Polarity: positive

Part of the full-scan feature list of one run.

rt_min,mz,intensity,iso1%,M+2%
2.22,383.834,3.8e1,-,-
2.22,176.966,5.0e1,-,-
2.22,281.051,3.8e1,-,-
2.22,386.835,3.7e1,-,-
2.23,139.989,7.9e1,-,-
2.24,142.992,7.7e1,-,-
2.24,140.950,6.1e1,-,-
2.25,141.958,1.5e2,-,-
2.25,185.986,3.8e1,-,-
2.27,286.135,7.2e1,-,-
2.28,130.967,5.2e1,-,-
2.28,386.841,4.1e1,-,-
2.30,147.940,7.1e1,-,-
2.30,178.989,4.4e1,-,-
2.32,149.931,4.6e1,-,-
2.33,380.834,4.4e1,-,-
2.34,180.063,1.5e2,-,-
2.35,321.091,1.1e2,-,-
2.35,508.199,8.4e1,-,-
2.36,194.994,7.3e1,-,-
2.36,189.991,6.9e1,-,-
2.36,297.077,4.9e1,-,-
2.36,164.069,4.7e1,-,-
2.37,186.001,9.9e1,-,-
2.38,149.934,5.6e1,-,-
2.39,291.080,6.2e1,-,-
2.40,355.047,9.6e1,-,-
2.40,357.040,5.3e1,-,-
2.41,275.107,5.6e1,-,-
2.41,309.042,3.7e1,-,-
2.42,186.970,1.5e2,-,-
2.42,306.038,5.0e1,-,-
2.42,383.838,3.6e1,-,-
2.43,281.049,4.1e1,-,-
2.44,524.223,3.9e1,-,-
2.44,266.146,3.6e1,-,-
2.47,147.938,6.1e1,-,-
2.49,242.052,6.7e1,-,-
2.49,131.050,3.8e1,-,-
2.50,178.048,4.3e1,-,-
